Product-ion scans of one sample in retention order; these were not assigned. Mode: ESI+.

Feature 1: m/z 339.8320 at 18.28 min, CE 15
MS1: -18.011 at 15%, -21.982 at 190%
293.8634 999
276.8210 928
276.8298 854
151.9186 695
189.8684 608
289.8411 565
320.8738 543
231.8674 521
233.8341 521
217.8617 500
324.9766 500
204.8332 478
250.8125 478
255.0848 456
260.8442 456
304.7840 456
247.8376 434
249.8345 434
147.9905 413
200.9289 413
331.0346 413
217.8454 391
268.8389 369
210.8092 348
220.8509 348
227.9501 348
246.8014 348
116.9300 326
187.8361 326
207.8414 326
220.2501 326
294.8735 326
224.8311 304
239.8942 304
295.8626 304
318.8128 304

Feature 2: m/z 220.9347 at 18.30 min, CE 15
127.9150 999
116.6225 735
164.5050 617
136.9262 529
126.8507 470

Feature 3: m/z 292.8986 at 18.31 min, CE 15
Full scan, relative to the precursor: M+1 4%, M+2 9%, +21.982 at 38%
161.0988 999
157.9013 940
113.8937 911
227.8616 676
212.8043 646
169.8797 588
197.0506 588
116.9340 558
186.8551 558
217.8518 558
227.8889 558
132.9846 529
134.8942 529
169.8648 500
234.9043 500
194.8653 470
168.0597 441
224.9087 441
229.8991 441
258.8913 441
150.8228 434
240.1651 411

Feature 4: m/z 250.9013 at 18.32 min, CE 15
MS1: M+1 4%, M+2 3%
194.9064 999
204.0738 817
132.9019 772
128.8954 681

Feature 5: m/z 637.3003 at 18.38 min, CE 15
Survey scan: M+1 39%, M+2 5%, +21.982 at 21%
409.0706 999
481.9153 958
425.8954 895
383.7024 812
212.8720 728
456.1409 728
340.0535 603
568.0747 603
603.6938 603
454.7508 541
593.5016 500
297.8115 479
439.7808 479
463.3943 479
271.9735 458
390.7148 437
432.8919 437
478.7470 437
488.1872 437
502.7817 437
575.6586 437
393.3164 416
469.8536 416
324.3597 395
461.7258 395
534.6888 395
543.2900 395
553.7341 375
164.0091 354
316.8252 354
457.6808 354
542.6899 354
328.0966 333
576.6006 333
348.8340 312
470.7169 312

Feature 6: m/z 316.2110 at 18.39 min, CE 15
305.9294 999
256.9002 557
209.8766 542
132.9022 536
265.8885 485
233.8661 457
280.8208 442
114.9224 428
137.9652 414
176.9111 414
202.8565 400
109.1256 357
129.8637 342
215.8340 342
155.8589 314
253.8605 314
204.8365 300
260.8890 285
144.8650 271
207.8378 271
143.9183 257
136.0635 214
175.8771 214
194.9040 214
206.8569 214
225.8512 214
257.9417 214
170.8610 200
132.9063 142

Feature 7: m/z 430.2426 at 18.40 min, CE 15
214.8490 999
289.0696 864
287.7783 826
393.7811 749
321.3134 692
179.8771 672
301.7657 672
289.8535 653
219.1195 577
307.1597 577
325.8144 577
305.7566 557
329.8482 538
172.8580 500
328.7878 500
331.7585 500
272.9039 461
330.8196 461
412.7640 461
296.8519 442
330.8067 442
294.8970 423
353.7880 423
206.8982 403
365.7468 403
271.8496 384
211.8304 365
217.0962 346
303.7620 346
327.7344 346
256.8373 327
297.8088 327
202.8409 307
226.9484 307
232.8416 307
273.8672 307

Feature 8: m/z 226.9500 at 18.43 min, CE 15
111.3847 999
132.9041 392

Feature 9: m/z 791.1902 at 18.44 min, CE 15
748.5192 999
659.6807 924
518.3270 899
161.0169 873
681.6971 824
706.6207 774
464.2329 749
581.5613 724
455.3961 699
372.0142 674
778.0651 674
632.7021 649
638.5064 624
758.9681 599
496.6700 575
636.6285 575
393.0782 549
360.1179 524
608.7462 524
672.6654 524
728.5297 524
720.5693 500
288.9238 475
710.6093 475
746.1325 475
553.6520 450
622.9861 450
654.7141 425
663.6526 425
399.8506 400
613.7308 400
256.2011 375
451.7795 375
490.3974 375
569.5972 375
634.1851 375

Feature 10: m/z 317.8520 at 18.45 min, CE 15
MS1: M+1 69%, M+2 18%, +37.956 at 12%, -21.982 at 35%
264.7771 999
199.9414 550
223.8925 550
211.8456 530
304.2076 530
213.8369 469
214.8310 469
306.7976 449
200.8188 428
301.8073 347
179.8523 326
190.0717 326
233.9192 326
291.8634 326
227.0799 306
110.9774 285
218.8805 285
225.8072 285

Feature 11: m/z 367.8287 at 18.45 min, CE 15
309.8007 999
287.2938 634
282.8107 518
238.8315 466
278.8314 383
288.8579 383
167.0205 359
178.9039 347
196.8966 311
326.8133 311
267.8480 299
292.0462 275
166.9414 263
309.9385 251
113.8887 227
291.8374 227
162.9096 215
206.8462 215
223.8475 212
212.8290 203
233.8723 191
332.7726 191
192.8645 179
208.8616 179
233.8435 179
249.8324 179
257.8470 179
264.7885 179
196.8733 167
274.7903 167
294.2239 167
282.8026 147
309.7911 137

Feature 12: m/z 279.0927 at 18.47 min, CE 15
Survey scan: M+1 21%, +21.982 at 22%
279.0917 999
201.0437 998
201.0505 866
171.0377 296
173.0513 279
202.0467 213
192.2154 115
154.0745 114
151.0512 112
190.8773 106
201.8864 103
109.0149 100
170.0275 92
174.0582 92
176.0970 92
217.8544 89
217.8197 77
222.8361 77
175.0167 75
201.1775 66
155.8782 60
178.9147 60
178.9321 60
118.9285 57
129.0695 55
152.0624 55
134.0958 52
184.0384 52
233.8965 52
272.2691 52
183.0371 49
153.0687 46
133.0189 43
134.0229 43
216.8317 43
223.9001 43

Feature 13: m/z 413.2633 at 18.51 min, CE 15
206.8263 999
265.8059 936
224.8281 650
136.0600 602
342.3109 587
325.8343 555
289.7837 507
163.9308 444
286.8463 412
304.8257 412
295.9174 396
305.7697 396
137.9932 380
319.8302 380
273.0453 365
156.9879 349
293.7968 349
307.8552 349
350.0502 333
351.7999 333
231.7906 331
110.9744 317
223.8443 317
292.8217 317
374.8118 317
251.8281 301
264.8014 301
268.3021 301
274.8676 301
308.8112 301
235.2289 285
259.7619 285
288.7834 285
357.2701 285
254.8553 270
291.8857 270

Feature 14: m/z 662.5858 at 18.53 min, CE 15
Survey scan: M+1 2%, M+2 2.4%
184.0984 999
437.1385 816
503.1638 558
438.1514 548
542.2725 414
503.1524 368
598.6453 366
155.0475 353
372.9639 353
539.6535 353
261.1300 349
543.2592 341
532.6979 317
544.2397 317
167.0238 305
324.8882 292
441.7629 292
495.7150 292
600.7087 292
578.6926 256
646.6837 256
264.8577 244
554.7515 244
186.9100 231
437.1549 231
533.7341 231
551.7320 231
566.1798 231
582.6318 231
508.7910 219
483.7133 207
261.1198 207
188.9578 195
348.8520 195
452.7235 195
458.9060 195

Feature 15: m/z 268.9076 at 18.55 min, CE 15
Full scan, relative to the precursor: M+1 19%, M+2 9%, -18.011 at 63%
135.0043 999
198.9341 679
222.8956 659
197.1991 400
241.8571 400
105.0283 397
232.9032 360
205.8668 335
194.8698 320
216.8080 320
171.8577 300
182.9419 300
208.8964 300
210.8778 300
211.8313 280

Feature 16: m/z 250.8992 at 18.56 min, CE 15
133.0336 999
129.8777 692
180.8680 646
236.8607 615
132.9060 577

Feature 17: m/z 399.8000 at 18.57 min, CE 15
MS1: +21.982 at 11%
298.7990 999
365.1704 782
324.8040 616
344.7921 566
239.8788 533
324.9560 533
224.9147 500
366.7886 500
194.8730 483
363.8474 466
192.9859 433
338.8347 416
196.8549 383
236.8357 383
266.8045 366
326.7976 366
390.0714 366
250.7952 350
200.0217 333
272.8528 333
367.8433 333
162.9304 330
328.7754 316
330.8508 316
345.8018 316
190.8862 300
316.8213 300
329.7694 300
212.8455 300
249.8338 283
297.7698 283
293.8230 283
264.7940 266
300.7908 266
322.7878 266
124.9363 250

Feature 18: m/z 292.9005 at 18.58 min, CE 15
274.6977 999
204.8325 608
209.8732 486
171.8634 446
254.7888 432
121.0837 405
202.8891 378
193.8796 351
180.8978 338
253.9031 338
172.8634 310
253.8696 270
211.8894 257
276.8929 257
233.8347 243
249.8475 243
274.2212 243
171.8566 230
200.8939 216
204.8244 213
118.0735 203
155.8818 203
215.8240 203
188.9044 189

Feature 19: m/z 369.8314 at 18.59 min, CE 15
256.8493 999
269.8566 934
277.8070 901
293.8230 720
109.8707 688
195.1163 606
193.8865 540
289.7808 524
223.8474 508
198.8716 491
295.7893 459
353.1019 459
140.9175 426
288.7812 410
337.3625 410
194.8792 393
234.1223 393
230.8433 377
239.8619 344
339.9976 344
244.8380 328
266.8375 328
273.7503 311
309.7955 311
309.8528 311
203.8023 295
235.8343 290
234.8410 279
249.8338 279
341.7166 279
235.8417 276
182.1134 262
284.9026 262
349.7525 262
238.0476 246
251.8288 246

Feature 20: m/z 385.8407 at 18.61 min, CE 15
256.8476 999
328.8870 706
283.7856 689
145.9286 655
136.0639 637
238.8729 603
311.1388 603
225.1010 551
295.8344 517
255.8422 500
271.2997 448
298.8547 448
317.3946 448
321.8241 448
237.8308 413
255.9119 413
297.8489 413
299.9728 413
321.8415 413
330.8120 413
356.9018 413
228.8288 396
366.7715 396
155.1488 379
311.8316 379
189.2305 362
208.0624 362
258.8492 362
141.8615 344
264.8028 344
172.0658 327
245.8355 327
251.8270 327
266.7837 327
343.8363 327
344.8108 327

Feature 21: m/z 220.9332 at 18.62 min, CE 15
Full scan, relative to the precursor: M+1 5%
120.3455 999
206.3318 800
189.5468 751

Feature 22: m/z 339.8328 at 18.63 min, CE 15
224.9075 999
162.9107 839
173.8508 719
190.8369 639
264.7985 619
235.8733 539
236.9515 519
139.0480 518
322.8341 500
155.8971 480
208.8990 440
222.8383 440
221.9420 420
209.8058 400
252.8412 400
280.8341 400
303.8344 400
173.8594 393
218.8647 380
225.8348 380
274.8422 380
298.8923 380
169.0820 360
189.8322 360
206.9092 360
276.8332 360
300.8058 360
300.8399 360
208.8363 340
173.8316 300
218.8801 300
234.8318 300
187.8306 280
206.8966 280
249.0312 280
262.7823 280

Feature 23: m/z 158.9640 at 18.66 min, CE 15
106.4095 999

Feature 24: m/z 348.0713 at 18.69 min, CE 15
204.8353 999
204.8270 679
136.0619 626
202.8419 321
293.8248 321
249.8350 306
266.8320 244
249.0158 236
257.8247 229
267.2796 206
265.8341 175
245.7947 160
255.8493 160
288.8543 160
307.8491 160
329.9738 160
348.0727 160
215.8599 153
283.8376 153
205.8318 145
219.7952 145
271.8325 145
309.8027 145
311.0818 145
214.8240 137
240.8584 137
269.8010 137
247.8851 122
248.8270 122
119.0381 115
143.8620 115
154.8262 115
172.8581 115
206.8978 115
225.8150 115
229.8680 115

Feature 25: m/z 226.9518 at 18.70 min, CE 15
112.0754 999
149.9066 633
146.0829 597

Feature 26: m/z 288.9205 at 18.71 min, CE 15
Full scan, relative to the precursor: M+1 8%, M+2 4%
162.9134 999
229.8748 882
229.8682 861
150.9104 729
172.8656 650
210.8749 562
208.8897 476
174.8697 460
222.8448 428
130.9259 412
213.8539 380
194.8699 349
229.8812 341
211.8616 333
255.8914 333
142.0728 317
171.9542 314
273.8550 301
232.8233 285
210.8658 279
152.9870 254
270.8530 254
116.9293 238
132.9036 238
178.8719 222

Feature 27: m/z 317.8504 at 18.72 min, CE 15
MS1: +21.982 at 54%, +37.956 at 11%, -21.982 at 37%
259.7759 999
161.0719 824
303.7979 824
143.0820 749
178.9039 699
288.8554 699
189.8675 674
263.2609 624
164.8780 599
209.8688 549
150.9100 524
199.8506 524
264.8698 500
206.8592 475
216.8680 475
256.0586 475
267.8195 475
278.8545 475
188.8779 375
227.1497 375
176.2262 350
196.9133 350

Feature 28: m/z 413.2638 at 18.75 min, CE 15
122.9493 999
357.7995 999
265.8076 979
326.9649 812
238.8663 749
279.8329 728
345.3807 687
250.8001 624
260.7633 603
265.7844 603
307.7519 603
293.8381 579
355.8051 562
267.8121 541
331.7788 541
347.8296 541
304.7610 520
324.8331 500
352.8016 479
165.8956 458
246.7793 458
327.8559 458
298.1997 437
301.1383 437
209.2548 416
242.8552 416
262.8667 416
263.7789 416
314.9487 416
339.8206 416
307.8018 395
345.8017 395
366.7505 395
367.9920 395
265.8123 393
293.8284 361

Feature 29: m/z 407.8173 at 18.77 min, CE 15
264.8036 999
354.0119 762
302.8069 694
280.7973 593
333.8921 593
344.8597 576
328.7880 559
274.9662 541
242.8807 491
262.8058 491
207.8944 457
202.8861 440
279.1275 440
343.2292 440
308.7915 390
234.8341 356
311.8962 356
369.9542 356
322.8352 339
325.8037 339
345.8277 339
362.8190 339
275.0341 322
292.8119 322
322.8554 322
347.8189 322
353.8375 322
105.9780 305
190.8742 305
242.8024 305
299.8112 305
307.9490 288
228.8174 271
294.0481 271
344.2515 271
351.7655 271

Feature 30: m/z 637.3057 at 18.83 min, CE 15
573.6634 999
562.5458 863
136.0645 840
482.7209 772
482.7461 636
618.8779 636
186.0947 613
572.7299 613
272.8500 545
472.6622 545
434.7455 500
550.9222 500
610.6135 500
301.8175 477
371.0114 477
392.7655 477
601.6924 477
480.2664 454
554.7113 431
297.7810 409
311.2063 409
371.8159 409
486.6892 409
538.2247 409
407.7826 386
456.6779 363
484.2019 363
544.6740 363
545.6893 363
593.1827 363
110.9460 340
349.6999 340
439.0430 340
451.4081 340
459.7280 340
480.7198 340

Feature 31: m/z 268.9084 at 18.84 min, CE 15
116.9417 999
210.8797 617
127.8928 468
156.8866 383
170.0620 383
192.8736 383
254.8730 340
209.8697 319
142.9053 298

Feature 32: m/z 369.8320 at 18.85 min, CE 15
269.7829 999
309.7956 979
158.0471 953
260.7941 720
259.8051 674
320.8589 651
136.0643 627
185.9150 604
126.8771 581
260.8512 581
274.8603 581
240.8599 558
280.8283 558
111.9822 534
285.8051 488
363.8345 488
262.8003 441
264.8020 441
305.8219 441
329.8421 441
349.0386 441
205.8338 418
236.8288 418
252.1778 418
332.8723 418
302.8029 416
192.8664 395
310.8825 372
313.8237 372
309.8023 356
212.8302 349
220.8611 349
235.8824 349
307.8393 349
355.2557 349
311.7887 325

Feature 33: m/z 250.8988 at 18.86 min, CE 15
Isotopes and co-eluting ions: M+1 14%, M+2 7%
174.8752 999
116.9307 899
184.8230 726
207.8822 657
178.9075 553

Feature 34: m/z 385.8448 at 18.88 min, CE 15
277.8334 999
345.7363 950
110.0872 877
231.2104 779
293.8220 755
367.8818 707
211.8488 682
369.7922 658
277.8074 634
326.7962 634
295.8494 609
277.2484 560
284.8088 560
311.7405 560
330.8786 536
356.7458 536
198.8468 512
184.8880 487
260.9008 487
270.8078 487
197.7943 486
124.9001 463
254.8447 463
274.8531 463
330.8161 463
202.9219 439
251.8297 439
302.7934 439
276.8261 414
214.8808 390
231.7882 390
252.9105 390
275.8182 390
279.7997 390
280.8519 390
297.7717 390

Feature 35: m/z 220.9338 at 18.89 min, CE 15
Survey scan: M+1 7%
179.0866 999
212.9866 656
164.6798 468

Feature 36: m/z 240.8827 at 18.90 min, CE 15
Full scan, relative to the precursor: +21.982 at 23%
198.9342 999
204.9270 325

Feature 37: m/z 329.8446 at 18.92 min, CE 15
119.1450 999
249.8402 453
248.8295 425
194.8716 358
233.8277 325
158.9298 308
226.1094 275
289.8943 275
269.8372 258
218.8428 242
177.0176 241
288.3269 241
288.8504 233
305.1387 233
206.8370 225
242.8399 225
116.9301 216
162.9332 216
272.8429 216
231.1548 208
267.8451 208
199.8341 200
199.8651 191
284.8467 191
209.8780 183
254.8086 183
291.0760 183
197.8584 173
147.0878 166
212.8418 166
218.8493 165
112.0000 158
122.9509 158
186.9132 158
187.1019 158
206.9652 158

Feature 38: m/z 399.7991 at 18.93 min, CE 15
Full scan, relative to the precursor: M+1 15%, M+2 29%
214.9183 999
196.8883 975
380.2692 785
226.9148 738
288.7550 666
194.9400 642
350.7403 619
356.3895 571
145.9270 570
296.2970 547
220.8233 523
287.9486 523
317.8086 523
249.7957 500
307.7389 500
327.0360 500
329.8030 500
334.8172 500
140.9221 476
363.7676 476
363.8060 476
235.9651 452
260.8458 452
264.8020 452
350.7674 452
385.8192 452
265.8030 440
354.7999 428
265.8087 417
320.7571 404
395.4371 404
348.7519 380
326.2037 357
337.8035 357
384.9204 357
128.9516 333

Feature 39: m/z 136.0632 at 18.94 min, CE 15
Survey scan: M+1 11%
130.7309 999

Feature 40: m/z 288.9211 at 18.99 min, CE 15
173.8660 999
212.7747 999
245.7259 760
213.8529 739
245.2091 695
253.8430 695
212.8399 652
135.8574 630
256.8149 630
105.9112 608
186.8674 565
212.0269 565
216.0775 565
172.8781 563
113.8826 543
245.7704 500
144.8651 478
229.8911 478
204.1082 474
258.1047 434
254.8469 391
271.8167 391
189.8280 369
145.8768 348
172.0886 345
132.9064 326
234.9021 326
204.8301 304
213.9360 304

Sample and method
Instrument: Waters SYNAPT G2-S
